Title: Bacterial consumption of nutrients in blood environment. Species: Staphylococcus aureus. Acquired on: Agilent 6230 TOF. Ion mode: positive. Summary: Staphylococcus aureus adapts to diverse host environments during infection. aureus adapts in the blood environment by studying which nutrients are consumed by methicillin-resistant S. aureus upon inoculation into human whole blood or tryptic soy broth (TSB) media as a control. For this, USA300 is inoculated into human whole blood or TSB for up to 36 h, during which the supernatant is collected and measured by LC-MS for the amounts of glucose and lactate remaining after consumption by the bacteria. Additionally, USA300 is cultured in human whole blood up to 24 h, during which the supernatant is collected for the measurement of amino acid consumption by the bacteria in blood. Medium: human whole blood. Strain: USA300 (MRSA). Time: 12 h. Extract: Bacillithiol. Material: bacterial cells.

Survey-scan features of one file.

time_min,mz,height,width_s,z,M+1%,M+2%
1.48,458.379,1.5e4,6,-,-,-
1.48,575.416,1.5e4,18,-,-,-
1.48,444.343,1.5e4,25,-,-,-
1.48,156.139,1.4e4,11,-,-,-
1.48,570.460,1.4e4,5,-,-,-
1.48,457.350,1.3e4,21,-,-,-
1.48,497.290,1.2e4,7,-,-,-
1.48,400.317,1.0e4,5,-,-,-
1.49,563.379,5.2e4,15,-,-,-
1.49,198.135,2.7e4,5,-,-,-
1.49,339.211,2.7e4,17,-,-,-
1.49,501.384,2.0e4,15,-,-,-
1.49,458.384,2.0e4,30,-,-,-
1.49,296.143,1.8e4,13,-,-,-
1.49,140.075,1.4e4,6,-,-,-
1.49,164.094,1.4e4,5,-,-,-
1.49,563.269,1.3e4,10,-,-,-
1.49,869.195,1.2e4,5,-,-,-
1.49,517.084,1.1e4,17,-,-,-
1.49,341.239,1.0e4,8,-,-,-
1.51,842.277,5.1e4,5,1,62,-
1.51,212.146,4.5e4,14,-,-,-
1.51,521.314,3.7e4,5,-,-,-
1.51,830.312,3.5e4,5,-,-,-
1.51,405.231,3.4e4,6,-,-,-
1.51,774.245,3.2e4,5,-,-,-
1.51,1074.469,2.5e4,12,1,78,-
1.51,366.064,2.4e4,4,-,-,-
1.51,288.291,1.8e4,28,-,-,-
1.51,201.128,1.6e4,4,-,-,-
1.51,200.238,1.6e4,29,-,-,-
1.51,527.853,1.5e4,5,-,-,-
1.51,113.037,1.5e4,4,-,-,-
1.53,953.510,5.1e4,9,1,69,-
1.53,736.140,4.7e4,7,1,41,-
1.53,467.115,4.5e4,6,-,-,-
1.53,796.243,4.5e4,5,-,-,-
1.53,812.298,4.2e4,13,1,58,-
1.53,319.170,3.7e4,6,-,-,-
1.53,384.343,3.6e4,14,-,-,-
1.53,800.299,3.1e4,5,-,-,-
1.53,785.252,3.1e4,5,-,-,-
1.53,326.258,3.1e4,14,-,-,-
1.53,218.106,3.0e4,8,-,-,-
1.53,347.189,3.0e4,7,-,-,-
1.53,786.270,2.9e4,5,-,-,-
1.53,233.067,2.8e4,7,-,-,-
1.53,302.159,2.7e4,6,-,-,-
1.53,270.319,2.7e4,8,-,-,-
1.53,182.192,2.5e4,31,-,-,-
1.53,188.960,2.4e4,11,-,-,-
1.53,824.311,2.3e4,12,-,-,-
1.53,571.486,2.2e4,9,-,-,-
1.53,648.206,2.1e4,6,-,-,-
1.53,815.698,2.1e4,8,-,-,-
1.53,190.960,1.9e4,7,-,-,-
1.53,496.419,1.8e4,12,-,-,-
1.53,585.505,1.6e4,7,-,-,-
1.53,574.126,1.6e4,4,-,-,-
1.53,752.113,1.4e4,8,-,-,-
1.53,897.448,1.4e4,8,-,-,-
1.53,829.312,1.4e4,10,-,-,-
1.53,228.268,1.3e4,17,-,-,-
1.53,550.506,1.3e4,10,-,-,-
1.54,644.567,5.0e4,8,1,45,-
1.54,228.032,3.3e4,6,-,-,-
1.54,438.382,3.1e4,18,-,-,-
1.54,204.089,2.6e4,11,-,-,-
1.54,486.112,2.2e4,8,-,-,-
1.54,146.026,2.1e4,12,-,-,-
1.54,202.115,1.9e4,15,-,-,-
1.54,310.981,1.9e4,13,-,-,-
1.54,166.103,1.7e4,20,-,-,-
1.54,256.290,1.6e4,6,-,-,-
1.54,469.115,1.3e4,21,-,-,-
1.56,176.040,4.4e4,14,-,-,-
1.56,712.159,4.1e4,8,-,-,-
1.56,490.323,3.8e4,9,1,36,-
1.56,190.055,3.5e4,12,-,-,-
1.56,148.062,3.5e4,13,-,-,-
1.56,649.156,3.3e4,5,1,42,-
1.56,784.207,2.8e4,7,-,-,-
1.56,713.146,2.6e4,7,-,-,-
1.56,454.392,2.5e4,4,-,-,-
1.56,280.147,2.3e4,9,-,-,-
1.56,784.295,2.3e4,5,-,-,-
1.56,298.350,2.0e4,5,-,-,-
1.56,250.079,1.8e4,10,-,-,-
1.56,185.129,1.7e4,4,-,-,-
1.56,304.302,1.6e4,8,-,-,-
1.56,445.085,1.3e4,5,-,-,-
1.56,235.207,1.2e4,12,-,-,-
1.56,226.177,1.2e4,13,-,-,-
1.56,884.272,1.1e4,4,-,-,-
1.56,646.596,8.9e3,14,-,-,-
1.58,286.278,3.9e4,32,-,-,-
1.58,452.378,3.7e4,4,-,-,-
1.58,412.049,3.6e4,15,-,-,-
1.58,214.256,3.5e4,31,-,-,-
1.58,476.375,2.8e4,4,-,-,-
1.58,474.359,2.8e4,5,-,-,-
1.58,314.308,2.3e4,19,-,-,-
1.58,230.250,2.1e4,13,-,-,-
1.58,413.049,2.1e4,7,-,-,-
1.58,308.134,2.0e4,34,-,-,-
1.58,242.287,2.0e4,14,-,-,-
1.58,180.144,1.7e4,10,-,-,-
1.58,312.365,1.6e4,14,-,-,-
1.58,340.365,1.5e4,7,-,-,-
1.58,280.265,1.2e4,27,-,-,-
1.58,493.020,1.2e4,11,-,-,-
1.58,207.172,1.1e4,7,-,-,-
1.58,235.140,9.4e3,6,-,-,-
1.59,202.219,5.2e4,15,-,-,-
1.59,549.083,4.8e4,13,1,21,-
1.59,139.121,4.4e4,11,-,-,-
1.59,108.082,3.1e4,35,-,-,-
1.59,136.112,3.1e4,41,-,-,-
1.59,354.988,3.0e4,14,1,32,-
1.59,144.111,2.5e4,5,-,-,-
1.59,144.172,1.8e4,30,-,-,-
1.59,164.138,1.7e4,29,-,-,-
1.59,497.309,1.5e4,17,-,-,-
1.59,419.042,1.5e4,14,-,-,-
1.59,475.106,1.5e4,16,-,-,-
1.59,151.124,1.3e4,7,-,-,-
1.59,300.293,1.2e4,9,-,-,-
1.59,263.237,1.0e4,11,-,-,-
1.59,512.137,9.5e3,9,-,-,-
1.61,360.982,2.7e4,14,-,-,-
1.61,158.096,2.7e4,8,-,-,-
1.61,205.088,2.2e4,10,-,-,-
1.61,77.069,2.1e4,11,-,-,-
1.61,456.075,1.6e4,11,-,-,-
1.61,326.957,1.5e4,12,-,-,-
1.61,244.202,1.0e4,8,-,-,-
1.61,528.849,8.2e3,6,-,-,-
1.63,238.158,5.0e4,6,-,-,-
1.63,198.130,4.5e4,6,-,-,-
1.63,93.091,3.5e4,55,-,-,-
1.63,165.138,1.9e4,9,-,-,-
1.63,53.003,1.9e4,49,-,-,-
1.63,515.415,1.7e4,22,-,-,-
1.63,231.101,1.6e4,6,-,-,-
1.63,92.071,1.3e4,7,-,-,-
1.63,458.071,1.0e4,9,-,-,-
1.63,246.143,8.0e3,5,-,-,-
1.64,187.042,4.8e4,12,-,-,-
1.64,358.984,4.7e4,13,-,-,-
1.64,131.962,4.4e4,12,-,-,-
1.64,236.120,4.0e4,7,-,-,-
1.64,174.148,3.3e4,10,-,-,-
1.64,156.119,3.2e4,4,-,-,-
1.64,370.357,2.7e4,10,-,-,-
1.64,133.960,2.0e4,11,-,-,-
1.64,100.988,1.5e4,11,-,-,-
1.64,572.392,1.4e4,9,-,-,-
1.64,253.138,1.4e4,7,-,-,-
1.64,447.333,1.3e4,6,-,-,-
1.64,239.155,1.2e4,6,-,-,-
1.64,251.082,1.1e4,6,-,-,-
1.64,660.310,1.1e4,11,-,-,-
1.64,416.870,1.0e4,5,-,-,-
1.64,257.191,1.0e4,9,-,-,-
1.64,438.848,1.0e4,4,-,-,-
1.66,365.171,2.2e4,13,1,32,-
1.66,259.102,1.4e4,5,-,-,-
1.66,284.308,1.4e4,5,-,-,-
1.66,836.544,1.2e4,8,-,-,-
1.66,186.009,1.2e4,7,-,-,-
1.66,125.079,1.2e4,6,-,-,-
1.66,78.090,1.1e4,13,-,-,-
1.66,265.112,1.0e4,7,-,-,-
1.66,167.122,9.6e3,5,-,-,-
1.66,424.102,8.2e3,8,-,-,-
1.68,812.543,3.7e4,16,1,51,-
1.68,285.091,3.1e4,8,-,-,-
1.68,128.107,2.8e4,24,-,-,-
1.68,216.197,2.2e4,25,-,-,-
1.68,159.155,1.2e4,6,-,-,-
1.68,295.214,8.9e3,8,-,-,-
1.68,141.136,8.2e3,5,-,-,-
1.69,144.118,2.5e4,7,-,-,-
1.69,487.363,2.4e4,32,-,-,-
1.69,349.149,2.1e4,5,-,-,-
1.69,176.138,1.5e4,9,-,-,-
1.69,138.092,1.2e4,13,-,-,-
1.69,470.110,1.1e4,12,-,-,-
1.69,520.439,1.1e4,8,-,-,-
1.69,479.009,1.1e4,9,-,-,-
1.69,517.371,1.1e4,13,-,-,-
1.69,340.347,9.1e3,6,-,-,-
1.69,154.033,9.0e3,6,-,-,-
1.69,501.378,8.3e3,9,-,-,-
1.69,584.891,8.2e3,9,-,-,-
1.71,112.999,4.9e4,8,-,-,-
1.71,132.133,4.0e4,4,-,-,-
1.71,516.247,3.8e4,5,1,42,-
1.71,153.042,3.0e4,8,-,-,-
1.71,1087.007,2.6e4,8,1,33,-
1.71,305.172,2.0e4,16,-,-,-
1.71,261.135,1.7e4,7,-,-,-
1.71,137.109,1.6e4,7,-,-,-
1.71,478.297,1.5e4,6,-,-,-
1.71,176.088,1.5e4,8,-,-,-
1.71,788.527,1.3e4,13,1,55,-
1.71,237.153,1.3e4,11,-,-,-
1.71,288.999,1.2e4,10,-,-,-
1.71,414.046,9.5e3,12,-,-,-
1.71,250.085,9.5e3,6,-,-,-
1.71,619.439,9.2e3,15,-,-,-
1.73,410.053,5.1e4,14,-,-,-
1.73,297.063,4.3e4,9,1,19,27
1.73,219.103,3.9e4,13,-,-,-
1.73,468.111,3.6e4,15,-,-,-
1.73,189.090,3.5e4,6,-,-,-
1.73,218.157,2.4e4,11,-,-,-
1.73,462.219,1.5e4,14,-,-,-
1.73,790.541,1.5e4,12,1,49,-
1.73,256.089,1.3e4,5,-,-,-
1.73,279.213,1.2e4,8,-,-,-
1.73,440.239,1.2e4,9,-,-,-
1.73,342.328,1.0e4,5,-,-,-
1.73,296.162,1.0e4,4,-,-,-
1.73,327.076,9.1e3,4,-,-,-
1.73,516.416,8.1e3,8,-,-,-
1.74,210.067,4.2e4,6,-,-,-
1.74,538.540,1.7e4,26,-,-,-
1.74,565.571,1.6e4,30,1,47,-
1.74,204.092,1.5e4,9,-,-,-
1.74,364.994,1.5e4,6,-,-,-
1.74,776.554,1.4e4,21,1,58,-
1.74,774.542,1.0e4,10,-,-,-
1.74,353.991,1.0e4,12,-,-,-
1.74,319.243,9.1e3,7,-,-,-
1.74,356.132,8.4e3,4,-,-,-
1.76,748.527,1.5e4,11,1,57,-
1.76,526.429,1.3e4,15,-,-,-
1.76,570.457,1.1e4,9,-,-,-
1.76,461.336,1.0e4,13,-,-,-
1.76,338.085,9.7e3,4,-,-,-
1.76,361.148,9.5e3,13,-,-,-
1.76,580.321,8.3e3,15,-,-,-
1.78,764.522,4.5e4,11,1,50,-
1.78,407.336,1.0e4,7,-,-,-
1.79,750.541,4.4e4,14,1,46,-
1.79,377.318,3.3e4,17,-,-,-
1.79,614.133,2.3e4,20,-,-,-
1.79,443.328,2.2e4,19,-,-,-
1.79,365.158,1.8e4,8,-,-,-
1.79,538.333,1.7e4,6,1,37,37
1.79,616.130,1.5e4,20,1,32,38
1.79,438.371,1.5e4,17,-,-,-
1.79,482.397,1.3e4,9,-,-,-
1.79,558.070,1.0e4,19,-,-,-
1.79,394.241,8.7e3,11,-,-,-
1.81,484.252,4.2e4,14,1,31,-
1.81,394.344,2.4e4,8,-,-,-
1.81,458.371,1.7e4,8,-,-,-
1.81,670.196,1.7e4,23,1,34,68
1.81,399.241,1.5e4,14,-,-,-
1.81,487.353,1.3e4,19,-,-,-
1.81,150.105,1.3e4,8,-,-,-
1.81,459.322,1.2e4,25,-,-,-
1.81,738.517,9.0e3,10,-,-,-
1.81,869.192,8.7e3,11,-,-,-
1.81,524.370,8.4e3,14,-,-,-
1.81,664.455,8.3e3,40,-,-,-
1.83,143.091,3.7e4,13,-,-,-
1.83,330.057,2.2e4,18,-,-,-
1.83,723.486,1.9e4,18,-,-,-
1.83,131.080,1.4e4,13,-,-,-
1.83,762.505,9.3e3,9,1,61,-
1.83,520.429,9.2e3,8,-,-,-
1.84,724.522,3.6e4,16,1,43,24
1.84,276.122,3.4e4,10,-,-,-
1.84,768.550,3.2e4,26,-,-,-
1.84,421.345,2.0e4,10,-,-,-
1.84,398.365,1.3e4,8,-,-,-
1.84,778.572,1.2e4,53,-,-,-
1.86,519.331,5.2e4,19,1,44,-
1.86,742.533,3.9e4,13,1,42,-
1.86,391.289,2.6e4,26,-,-,-
1.86,489.205,1.7e4,14,-,-,-
1.86,516.239,1.5e4,19,-,-,-
1.86,78.081,1.2e4,11,-,-,-
1.86,511.997,1.1e4,17,-,-,-
1.88,752.557,3.8e4,45,1,45,-
1.88,391.281,2.5e4,17,-,-,-
1.88,515.407,1.6e4,17,1,40,-
1.88,427.175,1.5e4,6,-,-,-
1.88,447.340,1.3e4,23,-,-,-
1.88,744.552,1.3e4,37,-,-,-
1.88,502.283,9.8e3,16,-,-,-
1.89,235.114,9.5e3,13,-,-,-
1.89,146.061,9.5e3,10,-,-,-
1.89,132.095,9.4e3,8,-,-,-
1.91,471.101,4.2e4,14,-,-,-
1.91,455.209,4.2e4,14,1,28,-
1.91,354.114,3.9e4,13,-,-,-
1.91,297.050,2.9e4,12,1,17,22
1.91,473.099,2.8e4,11,-,-,-
1.91,144.094,2.3e4,7,-,-,-
1.91,194.107,1.8e4,9,-,-,-
1.91,769.555,1.5e4,26,-,-,-
1.91,116.095,1.5e4,6,-,-,-
1.91,283.272,9.8e3,8,-,-,-
1.93,145.017,3.6e4,10,-,-,-
1.93,181.030,3.3e4,6,-,-,-
1.93,417.038,3.1e4,11,1,20,17
1.93,416.853,2.3e4,15,-,-,-
1.93,716.521,2.3e4,28,1,48,-
1.93,116.052,2.2e4,8,-,-,-
1.93,412.041,2.1e4,7,-,-,-
1.93,106.078,2.1e4,7,-,-,-
1.93,218.148,1.8e4,14,-,-,-
1.93,296.025,1.6e4,7,-,-,-
1.93,458.376,1.2e4,9,-,-,-
1.93,416.037,1.1e4,13,-,-,-
1.93,412.176,1.0e4,13,-,-,-
1.93,279.154,9.7e3,4,-,-,-
1.93,336.891,9.4e3,7,-,-,-
1.93,173.108,9.2e3,6,-,-,-
1.93,397.219,8.9e3,14,-,-,-
1.93,216.069,8.3e3,11,-,-,-
1.94,537.166,4.6e4,6,-,-,-
1.94,560.179,9.3e3,9,-,-,-
1.94,684.939,8.9e3,7,-,-,-
1.98,448.248,1.6e4,24,-,-,-
1.99,133.083,4.9e4,5,-,-,-
1.99,179.080,4.3e4,5,-,-,-
1.99,484.246,4.2e4,5,-,-,-
1.99,294.196,3.6e4,5,-,-,-
1.99,134.103,3.2e4,5,-,-,-
1.99,314.074,3.0e4,5,-,-,-
1.99,262.168,2.5e4,5,-,-,-
1.99,242.137,2.3e4,5,-,-,-
1.99,394.342,2.1e4,5,1,27,-
1.99,489.199,1.8e4,5,-,-,-
1.99,78.075,1.5e4,9,-,-,-
1.99,196.948,1.4e4,5,-,-,-
1.99,460.321,1.4e4,5,-,-,-
1.99,350.316,1.4e4,17,-,-,-
1.99,146.966,1.1e4,5,-,-,-
1.99,430.238,1.0e4,7,-,-,-
1.99,176.130,9.4e3,7,-,-,-
1.99,435.198,9.0e3,15,-,-,-
2.03,238.079,4.1e4,5,-,-,-
2.03,186.208,4.0e4,5,1,14,-
2.03,330.048,1.2e4,5,-,-,-
2.03,438.835,9.1e3,15,-,-,-
2.03,79.037,8.8e3,5,-,-,-
2.04,243.014,2.2e4,5,-,-,-
2.04,228.184,1.5e4,5,-,-,-
2.04,421.342,1.4e4,5,-,-,-
2.04,399.237,1.0e4,5,-,-,-
2.04,399.289,8.2e3,5,-,-,-
2.04,310.104,7.8e3,5,-,-,-
2.06,427.176,1.4e4,8,-,-,-
2.08,754.567,7.9e3,55,-,-,-
2.13,427.114,2.2e4,7,-,-,-
2.14,123.091,4.4e4,6,-,-,-
2.16,236.117,4.8e4,5,-,-,-
2.16,399.308,1.4e4,6,-,-,-
2.16,201.159,1.2e4,6,-,-,-
2.16,184.092,8.1e3,8,-,-,-
2.18,188.130,1.1e4,4,-,-,-
2.18,56.049,8.6e3,8,-,-,-
2.19,237.148,1.1e4,9,-,-,-
2.21,468.112,3.1e4,104,-,-,-
2.21,718.537,2.6e4,40,1,47,-
2.21,282.151,1.2e4,7,-,-,-
2.23,146.117,5.2e4,13,-,-,-
2.23,410.052,4.6e4,90,-,-,-
2.23,181.040,4.2e4,12,-,-,-
2.23,144.982,3.4e4,12,-,-,-
2.23,80.973,2.4e4,12,-,-,-
2.23,391.293,2.0e4,8,-,-,-
2.23,558.376,1.7e4,4,1,50,-
2.23,174.127,1.3e4,10,-,-,-
2.23,539.213,1.0e4,7,-,-,-
2.23,552.903,1.0e4,16,-,-,-
2.23,322.108,9.9e3,8,-,-,-
2.23,762.523,9.4e3,5,-,-,-
2.23,395.084,8.0e3,11,-,-,-
2.24,145.025,5.3e4,12,-,-,-
2.24,200.067,4.7e4,17,-,-,-
2.24,173.055,3.9e4,11,-,-,-
2.24,203.070,3.8e4,12,-,-,-
2.24,186.062,3.4e4,6,-,-,-
2.24,187.042,2.6e4,13,-,-,-
2.24,349.144,2.3e4,9,-,-,-
2.24,365.171,2.0e4,12,1,29,-
2.24,155.084,1.9e4,5,-,-,-
2.24,460.333,1.8e4,8,-,-,-
2.24,301.073,1.6e4,7,-,-,-
2.24,322.185,1.5e4,12,-,-,-
2.24,279.164,1.5e4,10,-,-,-
2.24,146.980,1.5e4,12,-,-,-
2.24,173.117,1.2e4,25,-,-,-
